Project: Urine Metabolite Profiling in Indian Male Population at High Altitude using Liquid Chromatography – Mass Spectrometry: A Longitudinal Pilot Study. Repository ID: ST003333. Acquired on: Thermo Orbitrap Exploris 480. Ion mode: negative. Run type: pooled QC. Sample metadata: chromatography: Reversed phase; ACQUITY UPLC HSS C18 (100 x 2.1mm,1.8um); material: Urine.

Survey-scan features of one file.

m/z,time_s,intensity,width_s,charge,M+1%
307.9895,134,7.9e6,7,-,-
703.1817,134,6.0e6,7,1,30
751.1479,134,5.6e6,12,-,-
180.0283,134,3.7e6,6,-,-
226.3905,134,3.7e6,12,-,-
416.0820,134,3.1e6,9,-,-
193.0347,134,2.7e6,24,-,-
835.2251,135,1.3e7,6,1,39
376.0870,135,8.6e6,7,1,17
548.0699,135,7.6e6,6,1,20
403.0187,135,6.7e6,5,-,-
151.0608,135,4.8e6,10,-,-
1307.3693,135,4.5e6,8,1,97
527.1501,135,3.8e6,10,-,-
342.0818,135,2.8e6,10,-,-
182.0331,135,2.7e6,4,-,-
101.0607,135,2.6e6,8,-,-
1307.8706,135,2.5e6,5,2,172
164.0348,135,2.5e6,40,-,-
1143.8232,135,2.4e6,4,-,-
669.1769,135,2.3e6,8,-,-
373.0986,135,2.2e6,5,-,-
497.1146,135,2.2e6,4,-,-
425.0576,136,5.5e6,15,-,-
250.0746,136,5.1e6,18,-,-
577.1689,136,4.1e6,9,1,24
326.0771,136,3.8e6,12,-,-
194.9420,136,3.2e6,6,-,-
193.0169,136,2.3e6,11,-,-
214.0172,137,5.2e6,5,-,-
127.0398,137,3.1e6,20,-,-
417.0342,137,2.4e6,4,-,-
227.9964,138,2.9e6,6,-,-
401.0394,139,1.8e7,6,1,17
153.0189,139,3.9e6,18,-,-
232.9752,139,3.7e6,8,-,-
250.9858,139,3.3e6,10,-,-
217.9884,139,3.3e6,7,-,-
203.9965,140,1.0e7,7,-,-
873.1847,140,9.4e6,6,1,39
656.1447,140,5.1e6,9,1,38
895.1667,140,2.6e6,4,1,29
438.9995,141,7.6e6,6,1,19
549.0537,141,7.1e6,7,1,20
219.9957,141,6.7e6,8,-,-
139.0395,141,3.1e6,5,-,-
227.0223,141,2.6e6,7,-,-
222.9909,141,2.3e6,10,-,-
143.0346,142,1.1e7,6,-,-
191.0013,142,9.0e6,3,-,-
568.0722,142,6.9e6,8,1,27
316.9632,142,2.8e6,11,-,-
362.0635,142,2.4e6,17,-,-
460.9814,143,7.1e6,8,1,24
329.0503,143,7.0e6,14,-,-
572.2077,143,5.1e6,12,-,-
125.0241,143,4.2e6,8,-,-
194.9268,143,2.2e6,17,-,-
103.0399,144,4.3e6,44,-,-
338.9448,144,3.8e6,10,-,-
252.0538,144,2.9e6,10,1,15
191.0013,145,1.7e7,9,1,6
187.0242,145,1.6e7,8,-,-
799.2436,145,3.3e6,5,1,31
220.0640,147,1.2e7,4,-,-
161.0450,147,6.4e6,17,-,-
195.8102,147,2.5e6,8,-,-
197.8072,148,3.6e6,7,-,-
263.0222,149,1.8e7,10,1,11
161.0451,150,9.0e6,4,1,8
301.0555,150,8.2e6,13,1,13
277.0820,150,3.6e6,23,-,-
547.1587,150,2.7e6,8,1,19
203.0013,150,2.3e6,10,-,-
248.0589,150,2.3e6,11,-,-
281.1246,150,2.1e6,9,1,17
285.0606,150,8.5e6,12,1,16
188.0922,150,7.7e6,6,-,-
111.0086,150,4.1e6,13,-,-
227.9964,150,2.6e6,9,-,-
230.9961,150,2.2e6,19,-,-
245.1134,151,1.2e7,22,-,-
187.0606,151,9.5e6,10,1,9
161.0450,151,9.5e6,8,1,7
295.0926,151,4.0e6,22,-,-
175.0606,151,3.5e6,15,-,-
154.9982,151,2.3e6,11,-,-
257.1134,151,2.2e6,10,-,-
191.0014,152,9.7e6,6,-,-
164.0712,152,4.0e6,11,-,-
127.0147,152,4.0e6,86,-,-
301.0919,152,3.7e6,8,1,11
615.1482,152,3.3e6,6,1,31
246.0975,152,2.7e6,11,1,16
337.0686,152,2.2e6,7,-,-
586.2059,153,5.2e6,6,1,32
243.1342,153,4.5e6,10,1,11
585.1379,153,4.1e6,9,1,29
145.0502,153,2.5e6,5,-,-
463.1013,154,1.7e7,13,1,19
401.1107,154,7.4e6,12,1,18
731.2760,154,6.3e6,9,1,32
649.2093,155,5.7e6,7,1,31
151.0608,155,4.0e6,28,-,-
503.0710,155,2.4e6,7,-,-
381.0344,156,8.7e6,7,1,13
605.2195,156,2.6e6,7,1,35
567.1422,156,2.4e6,5,-,-
239.0778,157,1.9e7,6,1,10
187.0242,157,1.7e7,13,-,-
125.0242,157,4.1e6,18,-,-
125.0467,157,4.0e6,7,-,-
162.0225,157,3.0e6,27,-,-
141.0190,157,2.6e6,29,-,-
403.1078,157,2.3e6,14,1,21
170.0453,157,2.3e6,11,-,-
202.0714,158,1.3e7,15,1,10
148.9728,158,1.1e7,5,-,-
327.0841,158,7.7e6,7,1,18
262.0019,158,2.4e6,7,-,-
665.0945,159,5.9e6,7,1,24
299.0763,159,3.9e6,16,1,16
298.9527,159,3.4e6,12,-,-
320.9346,159,2.8e6,12,-,-
290.0872,159,2.6e6,14,1,16
309.1116,160,1.2e7,7,1,13
217.9883,160,5.4e6,18,1,5
262.9858,160,5.0e6,7,-,-
246.9909,160,2.7e6,9,-,-
195.0517,161,4.7e6,7,1,8
196.0721,161,4.7e6,9,1,8
161.0814,161,2.9e6,12,-,-
328.0664,162,1.0e7,12,1,17
335.0529,162,5.5e6,15,-,-
203.9965,162,3.2e6,6,-,-
247.0750,162,2.8e6,10,-,-
113.0242,163,6.5e6,12,-,-
197.8072,163,4.8e6,6,-,-
288.1079,163,2.9e6,13,1,11
342.0818,164,6.5e6,10,1,17
293.0869,164,4.8e6,24,-,-
309.0098,164,2.9e6,6,1,16
173.0449,164,2.8e6,17,-,-
186.9813,164,2.5e6,5,-,-
345.0814,164,2.3e6,15,-,-
137.0241,165,3.4e6,16,-,-
396.0085,165,2.7e6,8,-,-
488.0344,167,4.9e6,5,1,14
275.0698,167,4.3e6,9,-,-
126.0306,168,1.4e7,30,-,-
197.8073,168,5.9e6,11,-,-
109.0293,168,2.3e6,7,-,-
248.9702,169,1.3e7,16,1,9
374.0762,169,6.8e6,7,1,12
258.9909,169,5.0e6,19,1,13
206.9962,169,4.7e6,9,-,-
199.8043,169,3.7e6,19,-,-
147.0659,169,2.6e6,33,-,-
198.0401,170,8.4e6,10,1,11
145.0502,170,3.5e6,20,-,-
169.0137,170,2.8e6,8,-,-
262.0745,171,8.2e6,10,1,11
336.0715,171,4.2e6,11,1,19
314.0507,171,4.2e6,9,1,15
117.0555,172,1.4e7,4,-,-
128.0350,172,1.1e7,13,-,-
340.0661,172,6.7e6,10,1,20
283.0675,172,5.7e6,7,-,-
177.0398,172,2.7e6,63,-,-
244.0277,172,2.5e6,6,-,-
518.0449,172,2.3e6,5,-,-
208.9754,173,8.5e6,6,1,6
293.0537,173,6.4e6,8,1,14
303.0824,173,6.3e6,8,1,14
195.8102,173,4.7e6,21,-,-
123.0561,173,4.6e6,9,-,-
477.0804,173,3.7e6,5,-,-
246.9909,173,2.8e6,6,-,-
385.0446,174,1.3e7,5,1,14
173.0813,174,8.3e6,7,1,10
161.0814,174,5.7e6,4,-,-
219.9957,174,2.8e6,6,-,-
338.9449,174,2.8e6,5,-,-
203.9727,174,2.3e6,5,-,-
460.9813,174,2.3e6,4,-,-
208.9577,175,6.4e6,7,-,-
516.1024,175,2.9e6,6,-,-
487.9922,175,2.5e6,6,-,-
412.0554,176,3.0e6,5,-,-
181.0712,177,3.9e6,143,1,11
321.0275,177,2.4e6,6,-,-
166.0503,178,1.8e7,7,1,8
493.0211,178,7.3e6,5,1,19
175.0606,178,4.3e6,33,-,-
325.9635,178,4.0e6,6,1,12
515.0029,178,4.0e6,5,1,20
465.1358,178,4.0e6,6,1,23
230.0120,178,3.6e6,7,-,-
124.0401,178,3.4e6,11,-,-
840.2193,178,2.9e6,5,-,-
365.9557,178,2.5e6,8,-,-
332.0757,179,6.2e6,9,-,-
790.1275,179,4.7e6,5,1,29
543.1132,179,4.5e6,6,1,22
394.0660,179,2.5e6,8,-,-
334.0727,179,2.4e6,6,-,-
132.0380,179,2.4e6,23,-,-
255.0436,179,2.3e6,9,-,-
598.1620,181,2.7e6,7,1,27
159.0658,182,4.6e6,15,-,-
204.9733,183,4.7e6,6,-,-
123.0085,184,2.6e6,14,-,-
125.0242,185,1.4e7,10,1,6
128.0350,185,1.2e7,6,-,-
432.9502,185,6.2e6,5,1,10
456.0260,185,6.0e6,7,-,-
284.9371,185,5.3e6,7,-,-
410.9683,185,4.4e6,6,-,-
565.0418,185,2.6e6,5,-,-
317.0504,186,8.3e6,12,1,15
215.1029,188,8.5e6,4,-,-
168.0297,189,1.2e7,9,-,-
112.0515,189,6.4e6,85,-,-
352.1138,189,5.5e6,15,1,18
338.0871,189,4.0e6,11,1,17
249.0065,189,4.0e6,12,-,-
286.0559,189,3.5e6,11,-,-
167.0344,189,2.4e6,10,-,-
128.0351,190,1.2e7,7,-,-
303.0712,190,4.8e6,13,-,-
127.0147,190,3.6e6,45,-,-
125.0242,191,5.0e6,6,-,-
152.0349,191,4.9e6,22,1,13
187.0606,192,2.2e6,11,-,-
210.0401,193,1.0e7,12,1,9
281.0882,193,7.8e6,9,1,12
492.1356,193,2.7e6,6,1,20
149.0465,194,1.0e7,9,1,8
551.1548,194,6.2e6,6,1,19
367.0263,194,5.0e6,8,1,12
480.1066,194,4.3e6,7,1,25
357.0815,194,3.2e6,11,1,24
503.0420,194,2.5e6,10,-,-
291.0412,194,2.2e6,9,-,-
234.0433,194,2.2e6,23,-,-
126.0307,195,1.4e7,27,-,-
539.1258,195,1.3e7,6,1,25
287.0763,195,2.7e6,13,1,17
211.0830,196,2.6e6,9,-,-
203.0014,196,2.3e6,8,-,-
119.0348,197,7.8e6,13,-,-
162.0225,197,6.7e6,10,1,9
158.0817,197,4.5e6,4,-,-
186.0402,197,3.1e6,13,-,-
615.1482,197,3.1e6,7,1,30
370.1606,197,2.2e6,8,1,18
345.0815,198,1.7e7,9,1,17
128.0351,198,1.2e7,15,-,-
243.9913,198,9.0e6,7,1,10
264.0902,198,4.7e6,16,1,10
296.0992,198,2.6e6,8,-,-
371.0970,198,2.4e6,9,-,-
220.0641,199,1.5e7,6,1,10
125.0242,199,3.1e6,18,-,-
477.0628,199,2.6e6,6,-,-
229.1186,200,7.3e6,13,1,11
484.0572,200,3.1e6,6,1,22
498.0632,200,2.8e6,7,1,25
246.0433,200,2.5e6,15,-,-
197.8072,202,5.7e6,7,-,-
461.9792,202,3.7e6,7,1,21
457.9819,202,2.9e6,8,1,15
409.0433,202,2.2e6,9,1,21
117.0555,203,1.6e7,8,-,-
119.0348,203,7.7e6,5,-,-
260.0225,203,4.9e6,9,1,8
478.9820,203,3.6e6,5,1,15
151.0607,203,3.5e6,10,-,-
307.9531,203,3.4e6,7,-,-
457.0003,203,2.8e6,7,1,23
483.9608,203,2.6e6,6,-,-
205.0711,204,5.7e6,9,1,10
148.0398,204,3.2e6,7,-,-
230.9960,205,5.8e6,10,1,7
180.0119,205,2.2e6,8,-,-
116.0715,206,2.6e6,9,-,-
143.0346,207,3.2e6,10,-,-
343.0658,208,1.4e7,10,-,-
394.1341,208,9.1e6,7,1,16
119.0348,208,8.1e6,7,1,6
433.1336,208,4.6e6,9,1,21
214.0714,208,3.2e6,8,-,-
261.0065,208,3.1e6,7,-,-
338.0000,208,2.6e6,7,-,-
291.0171,208,2.1e6,7,-,-
169.0137,209,3.9e6,8,1,11
329.0868,209,3.7e6,6,1,18
149.0717,209,3.6e6,7,-,-
321.0817,209,2.6e6,8,-,-
263.0222,210,1.3e7,8,1,11
208.0642,210,4.9e6,6,-,-
459.0159,210,2.8e6,7,1,26
210.0257,210,2.6e6,6,-,-
179.0344,210,2.5e6,18,-,-
229.0282,210,2.5e6,6,-,-
288.0539,210,2.5e6,5,-,-
349.9610,210,2.2e6,6,-,-
315.0712,212,1.1e7,10,-,-
212.0016,212,6.0e6,7,-,-
625.1535,212,3.7e6,5,-,-
498.9873,212,3.3e6,15,-,-
483.0132,213,1.8e7,15,1,18
126.0306,213,1.3e7,9,-,-
299.0623,213,6.3e6,7,1,14
530.0816,214,1.4e7,6,1,22
506.0891,214,9.6e6,15,-,-
527.1184,214,8.9e6,6,1,22
546.0904,214,5.5e6,7,1,20
231.0091,214,5.1e6,9,-,-
761.1008,214,4.9e6,6,1,37
545.1540,214,4.1e6,7,-,-
650.1740,214,3.2e6,10,1,40
709.0773,214,2.5e6,12,1,30
957.1230,214,2.4e6,9,1,51
758.1377,215,1.6e7,6,1,30
280.0123,215,8.3e6,14,1,12
296.0991,215,4.1e6,6,1,23
264.0175,215,2.3e6,6,-,-
262.0018,215,2.3e6,6,-,-
231.0117,216,1.3e7,8,-,-
359.0541,216,4.2e6,11,-,-
478.0579,216,3.0e6,7,-,-
165.0412,216,2.9e6,45,-,-
714.0327,216,2.2e6,12,-,-
225.0874,217,1.6e7,13,1,14
574.0895,217,9.6e6,15,1,24
572.1059,217,5.4e6,8,1,26
107.0375,217,4.3e6,14,-,-
226.3882,217,4.3e6,12,-,-
341.0865,217,3.5e6,8,-,-
303.0711,217,3.4e6,13,-,-
164.0348,217,3.3e6,27,-,-
248.9701,217,3.1e6,42,-,-
188.9856,218,1.5e7,3,-,-
230.0014,218,5.4e6,11,-,-
678.1622,218,4.9e6,9,1,48
516.0912,218,4.2e6,6,-,-
417.1387,218,2.4e6,7,-,-
284.0878,219,1.7e7,6,1,13
515.1071,219,7.8e6,5,-,-
652.1898,219,5.6e6,11,1,42
327.9791,219,4.2e6,15,-,-
648.1582,219,3.7e6,7,1,38
977.1464,219,3.1e6,6,-,-
320.0644,219,2.3e6,6,-,-
126.0306,221,1.4e7,12,-,-
760.1850,221,1.1e7,6,1,29
143.0346,221,4.7e6,11,-,-
529.1658,221,4.2e6,7,1,31
425.0646,221,3.9e6,9,-,-
664.1532,221,3.8e6,15,-,-
233.9784,222,2.7e6,10,-,-
711.1008,223,3.8e6,5,-,-
249.0620,224,1.5e7,5,1,10
214.0714,224,1.2e7,4,1,11
153.0189,224,1.2e7,13,1,10
116.0715,224,2.8e6,11,-,-
411.1078,225,1.8e7,5,-,-
642.1274,225,1.4e7,5,1,23
873.1469,225,9.0e6,5,1,37
149.0240,225,3.9e6,12,-,-
668.1573,225,3.1e6,6,1,46
190.9815,226,1.2e7,5,-,-
750.1831,226,8.3e6,5,1,29
519.1635,226,5.4e6,4,-,-
786.1690,226,3.5e6,4,-,-
226.3901,226,2.8e6,16,-,-
182.0453,226,2.3e6,16,-,-
232.0817,227,1.2e7,8,1,12
128.0351,227,1.1e7,19,-,-
117.0555,227,8.5e6,9,1,9
741.1369,227,7.0e6,6,1,33
498.2077,227,5.9e6,4,-,-
555.1497,227,4.9e6,4,-,-
512.1872,227,2.3e6,5,-,-
799.2688,227,2.2e6,4,-,-
692.1779,228,1.8e7,6,1,33
559.2026,228,1.1e7,4,1,32
741.2637,228,8.7e6,5,1,42
461.1584,228,8.6e6,5,1,19
651.1515,228,3.7e6,5,1,33
145.0615,228,3.3e6,12,-,-
343.0658,229,1.2e7,10,1,18
197.8073,229,7.8e6,29,-,-
195.8102,229,5.6e6,11,-,-
681.1618,229,4.7e6,5,-,-
499.1013,229,4.0e6,6,1,29
510.2438,229,3.9e6,5,-,-
199.8044,229,3.7e6,11,-,-
450.0156,229,2.6e6,11,-,-
